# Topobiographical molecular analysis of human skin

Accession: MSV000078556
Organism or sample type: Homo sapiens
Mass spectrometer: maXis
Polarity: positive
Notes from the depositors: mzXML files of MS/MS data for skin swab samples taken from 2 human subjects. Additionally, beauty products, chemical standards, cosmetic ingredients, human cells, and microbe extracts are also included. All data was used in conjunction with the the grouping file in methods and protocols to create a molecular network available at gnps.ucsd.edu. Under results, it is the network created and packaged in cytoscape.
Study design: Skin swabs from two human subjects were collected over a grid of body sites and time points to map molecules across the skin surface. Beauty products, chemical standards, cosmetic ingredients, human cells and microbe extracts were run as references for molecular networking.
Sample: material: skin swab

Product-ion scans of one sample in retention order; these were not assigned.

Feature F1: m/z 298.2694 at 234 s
103.0754 <6>
107.0829 <7>
109.0992 <7>
112.1227 <6>
117.0729 <7>
123.1154 <12>
128.1457 <7>
129.0905 <7>
137.1344 <12>
139.0733 <5>
143.0853 <6>
163.1470 <6>
167.1738 <5>
176.0360 <5>
177.0054 <5>
177.1642 <6>
178.1765 <5>
187.1779 <6>
194.9465 <6>
200.0680 <5>
201.1832 <6>
211.0847 <5>
219.2089 <6>
221.2270 <10>
224.1404 <6>
239.2345 <23>
257.2448 <100>
258.2501 <21>
259.2477 <11>
275.1882 <6>
275.2558 <29>
276.2573 <15>
279.1536 <7>
279.1834 <6>
280.1909 <5>
296.1557 <5>

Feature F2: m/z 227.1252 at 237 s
91.0541 <5>
95.0526 <5>
95.0836 <6>
100.1122 <5>
107.0838 <5>
114.9688 <4>
123.0796 <9>
125.0975 <4>
127.0744 <5>
135.0812 <6>
145.9301 <4>
148.9397 <5>
153.0906 <6>
163.1495 <5>
163.9406 <6>
165.0239 <6>
168.1030 <5>
169.1176 <5>
175.1139 <6>
184.1114 <6>
192.1776 <6>
194.1062 <6>
204.0726 <5>
204.9670 <6>
205.0822 <5>
209.1532 <6>
212.2011 <6>
227.1247 <100>

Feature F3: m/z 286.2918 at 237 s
95.0875 <80>
105.0689 <57>
107.0838 <54>
111.1144 <51>
116.1047 <54>
117.0903 <57>
135.0905 <54>
136.0906 <66>
139.1121 <100>
149.1305 <63>
155.0674 <57>
161.0384 <57>
163.1602 <63>
164.1465 <63>
173.1548 <51>
213.1869 <63>
215.1996 <54>
229.0786 <57>
229.1298 <74>
229.2101 <49>
243.2301 <89>
244.2300 <37>
247.2329 <60>
248.2406 <74>
266.2512 <49>
267.1605 <57>
267.1977 <51>
268.0842 <57>
275.1519 <63>
284.2082 <51>
284.2610 <40>

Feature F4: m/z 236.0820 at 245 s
95.0855 <4>
97.0635 <3>
101.9900 <3>
105.0325 <18>
111.1123 <4>
113.0645 <3>
114.9464 <3>
117.0893 <12>
123.0402 <4>
137.1340 <4>
157.0294 <4>
159.0238 <3>
163.0754 <100>
163.1546 <3>
170.0315 <4>
199.1634 <3>
214.0878 <3>
226.1032 <4>
234.0767 <3>
234.1179 <4>
236.0839 <6>

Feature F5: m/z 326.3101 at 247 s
93.0704 <5>
98.1064 <5>
100.0756 <4>
103.0711 <4>
107.0858 <5>
109.0993 <5>
137.1363 <6>
149.0939 <4>
153.1251 <4>
183.1173 <7>
205.0480 <4>
209.1180 <5>
219.1942 <4>
227.1208 <5>
255.2307 <5>
265.0815 <4>
265.1431 <4>
267.2664 <53>
268.2690 <14>
276.2148 <5>
283.0736 <4>
283.1205 <5>
285.2771 <100>
286.2808 <38>
289.2823 <4>
290.1744 <5>
291.1852 <5>
301.2594 <4>
303.1812 <5>
303.2866 <23>
304.2860 <5>
307.1842 <6>
309.1298 <4>
309.2165 <5>
311.1465 <5>
311.1854 <5>

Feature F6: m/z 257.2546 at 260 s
95.0846 <23>
97.1046 <35>
103.0740 <100>
104.0808 <31>
105.0326 <30>
111.0778 <21>
115.0755 <35>
117.0912 <30>
121.0989 <23>
125.1053 <25>
125.1342 <27>
131.1041 <30>
133.0829 <25>
133.0990 <27>
135.1149 <22>
136.1207 <32>
138.1276 <25>
139.1133 <22>
148.1328 <29>
153.1644 <26>
159.1301 <32>
163.0771 <26>
167.1480 <25>
169.0814 <29>
173.1549 <55>
185.1514 <25>
187.1650 <21>
201.1795 <60>
205.1960 <25>
209.1566 <25>
222.1890 <31>
223.1681 <30>
233.2093 <27>
237.2168 <30>
239.2302 <30>
251.1018 <30>

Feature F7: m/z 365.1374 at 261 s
95.0468 <6>
105.0689 <8>
120.0930 <8>
135.1228 <7>
141.1135 <7>
142.9403 <8>
145.0959 <7>
149.0853 <7>
177.0689 <8>
198.0707 <6>
243.0958 <6>
249.1467 <6>
265.2046 <7>
287.1996 <6>
297.1704 <6>
305.0708 <6>
321.2039 <6>
327.1785 <6>
345.1776 <13>
345.2094 <8>
346.1831 <7>
348.2415 <5>
359.2477 <6>
363.1802 <5>
365.1323 <100>

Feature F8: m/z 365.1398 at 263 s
105.0316 <6>
111.1144 <7>
113.0635 <7>
118.0753 <6>
123.0407 <7>
127.1483 <6>
133.0967 <7>
145.1043 <6>
147.0458 <7>
152.1180 <7>
156.0642 <7>
161.1015 <6>
162.0644 <6>
165.1235 <7>
188.1174 <6>
193.0827 <6>
202.0752 <6>
203.9505 <6>
248.0275 <6>
292.2112 <7>
329.1897 <7>
341.2343 <6>
345.1184 <7>
346.2495 <7>
363.1671 <6>
363.2140 <11>
365.1354 <100>

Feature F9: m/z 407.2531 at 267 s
111.0453 <5>
111.0788 <4>
121.0384 <10>
123.0503 <5>
139.0490 <10>
140.0505 <4>
167.1070 <5>
171.0988 <5>
185.1245 <5>
190.1107 <5>
196.0920 <5>
197.0844 <4>
202.1602 <4>
205.0709 <4>
209.9569 <5>
212.0449 <5>
215.1744 <4>
229.0728 <5>
229.1059 <4>
229.1470 <4>
231.1659 <5>
259.1303 <4>
292.0416 <5>
297.0746 <5>
313.2123 <6>
343.2377 <5>
365.1011 <4>
370.2273 <3>
371.1792 <4>
371.2417 <5>
374.7256 <4>
387.2379 <3>
388.1094 <4>
390.3138 <5>
405.2397 <7>
407.2512 <100>

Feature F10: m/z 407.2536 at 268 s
93.0420 <3>
95.0565 <2>
117.0944 <3>
121.0377 <13>
127.1125 <2>
135.1183 <3>
139.0493 <6>
139.0779 <2>
141.1253 <2>
149.0594 <2>
167.1096 <3>
209.1143 <2>
229.1479 <4>
238.1521 <2>
241.0789 <3>
267.1592 <2>
269.2103 <2>
289.1166 <3>
299.0825 <3>
327.2145 <2>
347.2752 <3>
371.2369 <3>
372.2350 <4>
373.1982 <3>
383.2167 <2>
389.0772 <3>
389.2446 <3>
390.2625 <2>
400.2468 <3>
405.2206 <3>
405.2598 <2>
407.2521 <100>

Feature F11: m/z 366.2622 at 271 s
97.0988 <17>
102.0553 <21>
107.0386 <18>
116.0726 <26>
128.0602 <18>
149.0198 <20>
151.1095 <21>
155.1839 <17>
158.0858 <27>
166.0856 <19>
184.0602 <21>
199.1439 <18>
209.0762 <17>
233.0650 <17>
243.0959 <20>
263.0882 <23>
278.2266 <15>
282.1245 <17>
301.1422 <20>
311.1396 <17>
313.2826 <19>
333.2010 <17>
345.9613 <17>
348.2541 <65>
349.2561 <26>
364.2576 <13>
366.2619 <100>

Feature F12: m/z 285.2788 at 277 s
96.0885 <5>
97.0654 <6>
97.1003 <5>
103.0756 <7>
106.0854 <11>
117.0906 <12>
121.0990 <5>
125.0952 <5>
125.1326 <9>
126.0990 <8>
135.1153 <9>
145.1205 <10>
150.1339 <5>
153.1284 <12>
159.1373 <10>
163.1448 <8>
164.1490 <5>
167.1446 <10>
173.1525 <9>
177.1601 <5>
191.1765 <11>
195.1102 <6>
210.2045 <6>
221.1884 <6>
223.2059 <6>
229.2126 <5>
231.0961 <6>
233.1886 <5>
240.1443 <6>
240.2311 <29>
243.2297 <22>
247.2437 <13>
247.8929 <6>
261.2308 <5>
269.2262 <6>
285.2814 <100>

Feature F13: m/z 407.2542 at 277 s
93.0435 <5>
96.0671 <5>
115.0445 <5>
121.0389 <8>
139.0492 <14>
151.0654 <5>
152.1499 <5>
155.0302 <5>
155.0525 <6>
165.0213 <5>
171.1116 <5>
195.1046 <5>
201.0442 <4>
221.1529 <5>
241.0685 <8>
242.0676 <4>
247.1016 <4>
258.1228 <5>
269.0779 <4>
277.1889 <4>
341.1152 <5>
369.2033 <4>
373.2103 <4>
385.3135 <4>
387.2516 <4>
389.2353 <9>
391.2539 <6>
405.1505 <7>
405.2225 <5>
405.2948 <4>
407.2525 <100>

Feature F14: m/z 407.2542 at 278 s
121.0370 <3>
139.0503 <9>
140.0575 <4>
140.0832 <4>
163.0759 <3>
183.0272 <3>
183.1092 <4>
212.0650 <3>
231.1354 <4>
239.0242 <3>
240.0766 <3>
241.0572 <3>
270.1912 <4>
281.2068 <4>
289.1470 <3>
291.1688 <3>
297.0846 <4>
305.1367 <3>
316.1711 <3>
321.1647 <3>
359.2447 <3>
368.1882 <4>
369.2151 <4>
372.2316 <3>
375.2024 <2>
378.2357 <4>
382.2161 <3>
383.2255 <3>
387.2102 <5>
389.2395 <3>
404.1458 <4>
405.1407 <7>
405.2574 <11>
407.2521 <100>

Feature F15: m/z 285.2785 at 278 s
97.1027 <7>
101.0605 <15>
103.0748 <13>
105.0730 <6>
106.0862 <11>
109.0970 <9>
111.0788 <8>
111.1144 <7>
117.0879 <16>
121.1000 <18>
131.0791 <7>
131.1029 <16>
145.0995 <6>
149.1274 <11>
154.1305 <7>
159.1330 <5>
171.1039 <7>
177.1588 <8>
185.1947 <7>
187.1653 <5>
188.1201 <7>
191.1784 <7>
201.1797 <9>
209.1508 <7>
218.0712 <8>
227.0759 <6>
229.2260 <8>
231.0206 <6>
240.2280 <18>
242.1698 <6>
247.2221 <6>
251.2096 <7>
265.2563 <12>
269.2280 <6>
283.1458 <6>
285.2812 <100>

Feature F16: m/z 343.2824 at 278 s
105.0351 <6>
106.0330 <5>
137.0944 <6>
153.1324 <5>
163.0745 <22>
164.0733 <4>
178.0677 <5>
195.1019 <5>
224.1106 <5>
226.2173 <6>
233.1924 <4>
237.1988 <5>
240.2305 <100>
241.2328 <15>
242.2334 <5>
302.0674 <6>
325.1605 <5>
328.0529 <4>
341.2549 <4>

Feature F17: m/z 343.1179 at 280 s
102.0462 <4>
105.0330 <21>
106.0391 <4>
112.0573 <5>
129.1039 <4>
133.0646 <7>
136.0465 <4>
149.0623 <4>
153.0165 <8>
163.0742 <24>
170.0567 <4>
191.0986 <4>
195.1352 <4>
200.0257 <4>
238.0634 <4>
239.0713 <7>
240.2315 <39>
241.2320 <18>
242.2379 <4>
249.1842 <4>
253.0828 <5>
256.0779 <3>
266.0544 <7>
281.0856 <5>
284.0668 <3>
285.0744 <8>
286.0773 <4>
289.1807 <4>
299.0833 <5>
299.2715 <4>
307.0532 <4>
313.0714 <6>
326.1399 <4>
326.6679 <4>
328.0852 <3>
343.1158 <100>

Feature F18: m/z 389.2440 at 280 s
121.0352 <5>
139.0507 <8>
141.0496 <10>
144.0906 <8>
147.0531 <10>
149.0207 <39>
182.0882 <10>
185.0405 <8>
207.1000 <9>
209.1048 <10>
212.1373 <9>
217.1238 <9>
243.0337 <8>
315.1043 <8>
323.2130 <10>
324.8916 <9>
334.2841 <9>
343.2667 <8>
347.1342 <8>
386.3551 <6>
387.2536 <9>
389.2426 <100>

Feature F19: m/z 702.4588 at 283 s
95.0836 <6>
109.1012 <5>
133.1013 <5>
147.1206 <5>
177.1270 <6>
189.0867 <5>
190.1078 <6>
193.1020 <7>
233.0345 <6>
250.2508 <15>
260.2324 <8>
278.2448 <5>
280.2611 <27>
281.2678 <17>
282.2512 <5>
289.2889 <5>
298.2722 <25>
299.2744 <5>
300.2760 <5>
316.2820 <100>
317.2889 <21>
318.2882 <8>
338.2607 <7>
343.2336 <5>
346.1977 <5>
352.3172 <6>
354.1781 <6>
367.2617 <5>
421.2747 <5>
443.2680 <6>
447.1736 <5>
464.2388 <5>
521.2255 <5>
600.6268 <6>
608.2619 <5>
702.4628 <7>

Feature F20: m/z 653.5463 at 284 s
95.0429 <8>
131.0722 <10>
159.1141 <8>
164.1108 <9>
177.1059 <16>
189.1222 <9>
196.9892 <9>
199.1269 <10>
210.1122 <9>
221.1382 <12>
229.1357 <12>
251.8149 <10>
261.0988 <10>
265.1526 <11>
267.1648 <10>
280.2656 <8>
281.2701 <10>
289.1604 <8>
303.6797 <10>
316.2826 <33>
317.3005 <10>
334.3071 <11>
337.1035 <15>
337.1526 <10>
338.2661 <100>
339.2654 <27>
340.2687 <8>
347.0898 <8>
391.2133 <10>
395.1517 <9>
400.2426 <9>
411.1709 <9>
431.1996 <10>
494.3424 <13>
635.9809 <8>
651.3450 <9>

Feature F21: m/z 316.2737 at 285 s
95.0811 <2>
103.0590 <3>
105.0317 <7>
105.0668 <2>
113.0910 <2>
115.0573 <3>
119.0733 <2>
125.0952 <2>
127.1483 <2>
149.0578 <17>
151.1510 <3>
155.1367 <3>
173.1175 <3>
177.1617 <2>
195.1797 <2>
197.1890 <6>
203.1138 <3>
214.2151 <4>
236.2475 <2>
237.2299 <2>
239.2425 <2>
249.0745 <2>
250.2506 <15>
251.2522 <8>
262.2470 <3>
263.2439 <4>
268.2590 <2>
271.1497 <2>
278.2495 <3>
279.1911 <2>
280.2618 <100>
281.2621 <24>
282.2674 <7>
296.2320 <3>
297.2023 <3>
298.2737 <4>

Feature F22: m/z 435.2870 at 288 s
93.0493 <6>
100.9307 <6>
121.0397 <15>
139.0480 <7>
144.0883 <6>
167.9999 <6>
169.0616 <6>
183.0290 <9>
192.0840 <6>
205.0955 <6>
209.0244 <6>
236.0825 <7>
257.0381 <6>
274.0467 <10>
289.0589 <8>
299.0554 <9>
315.0409 <6>
318.0644 <10>
339.0479 <6>
345.0604 <35>
359.0797 <6>
360.0771 <9>
365.2072 <6>
373.0554 <6>
385.0974 <8>
387.0634 <9>
388.0792 <8>
403.0968 <16>
404.1044 <13>
407.0934 <6>
415.1951 <6>
415.2269 <10>
416.2599 <8>
433.1476 <100>
433.2717 <12>
435.2833 <64>

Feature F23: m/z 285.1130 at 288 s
89.0598 <14>
92.0280 <13>
103.0741 <14>
104.0828 <12>
113.0931 <14>
117.0892 <16>
123.1173 <22>
125.0931 <24>
135.0434 <100>
136.0466 <14>
136.1208 <14>
145.1249 <11>
149.1281 <23>
159.1387 <12>
181.1591 <12>
194.0592 <16>
195.1686 <20>
200.2030 <15>
201.1796 <24>
203.1393 <12>
205.2030 <15>
209.1911 <20>
215.2005 <18>
227.2168 <14>
229.2125 <14>
230.2205 <18>
234.1893 <14>
247.1642 <16>
247.2267 <16>
247.2491 <12>
249.1844 <16>
256.1145 <14>
265.2483 <11>
266.2125 <12>
267.2516 <14>
268.2652 <16>

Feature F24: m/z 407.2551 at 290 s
121.0400 <14>
139.0474 <4>
195.1185 <4>
214.1139 <4>
235.1364 <3>
243.1701 <3>
247.1610 <5>
289.2213 <5>
301.2594 <4>
310.1302 <3>
320.2247 <4>
344.1588 <4>
347.2158 <3>
347.2625 <4>
359.2462 <8>
360.1562 <4>
364.2920 <4>
367.1131 <3>
367.1817 <5>
383.2324 <4>
386.2498 <3>
388.2657 <4>
389.2431 <22>
390.2536 <8>
405.2670 <6>
407.2525 <100>

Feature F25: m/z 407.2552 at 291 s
121.0375 <17>
122.0685 <3>
133.0990 <4>
135.1136 <3>
141.1299 <4>
142.9996 <4>
222.1060 <5>
225.1117 <4>
238.0661 <3>
241.2023 <4>
253.0753 <4>
259.0852 <4>
271.1070 <4>
297.2422 <4>
303.1880 <4>
312.1620 <4>
333.2407 <4>
359.2413 <3>
369.2112 <4>
389.2422 <20>
390.2421 <10>
392.2640 <4>
404.1861 <4>
405.1179 <3>
405.2289 <4>
405.2664 <4>
407.2517 <100>

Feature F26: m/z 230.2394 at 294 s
99.0796 <32>
158.9311 <26>
163.9420 <21>
175.1508 <22>
187.1342 <26>
193.1213 <38>
194.1311 <26>
198.0147 <26>
198.0902 <24>
211.1452 <27>
212.2313 <73>
226.9440 <26>
228.2332 <23>
228.2674 <100>

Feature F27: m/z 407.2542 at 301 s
93.0395 <3>
99.0757 <3>
105.0668 <3>
121.0389 <10>
122.0394 <3>
139.0505 <3>
149.0950 <3>
157.1226 <2>
202.0243 <3>
214.1679 <2>
215.1013 <5>
217.1502 <4>
224.1790 <3>
225.1147 <3>
228.1286 <3>
229.1418 <3>
232.0703 <3>
235.1313 <5>
235.1578 <3>
251.1970 <3>
264.9844 <3>
275.1650 <3>
276.1487 <3>
364.1213 <4>
364.1934 <3>
376.1969 <3>
378.3478 <3>
379.1720 <3>
389.2416 <26>
390.2447 <9>
392.2247 <3>
401.2775 <3>
404.2758 <3>
405.2144 <2>
407.2524 <100>

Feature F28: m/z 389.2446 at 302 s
107.0838 <6>
121.0399 <8>
122.0399 <6>
139.0526 <7>
149.0217 <13>
161.0738 <7>
179.1003 <6>
215.1392 <7>
228.1227 <7>
229.1839 <8>
257.2452 <5>
273.2128 <5>
285.1399 <7>
303.1846 <6>
304.1859 <6>
318.1610 <5>
331.1788 <5>
335.2412 <4>
351.1912 <5>
351.2285 <6>
353.2132 <5>
357.2004 <5>
371.2317 <28>
372.2332 <12>
373.2420 <9>
387.2020 <5>
387.2543 <9>
389.2423 <100>

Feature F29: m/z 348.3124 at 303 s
96.0515 <8>
105.0668 <10>
109.0638 <8>
121.0995 <10>
135.1159 <8>
137.1340 <10>
145.0851 <9>
145.1019 <9>
151.0947 <9>
157.1016 <9>
170.9582 <11>
175.1454 <8>
227.1777 <11>
251.1969 <10>
256.1158 <11>
285.1916 <8>
307.2554 <14>
311.1780 <8>
312.2861 <8>
315.2194 <8>
329.1088 <8>
330.2984 <46>
331.2979 <29>
348.3082 <100>

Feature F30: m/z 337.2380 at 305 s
91.0522 <39>
114.0848 <34>
116.9846 <36>
125.0964 <39>
126.0901 <34>
151.0336 <37>
233.2106 <32>
248.1716 <32>
248.9866 <32>
275.2211 <46>
285.0875 <39>
294.2369 <37>
319.2791 <32>
332.2084 <31>
335.2157 <58>
337.2331 <100>
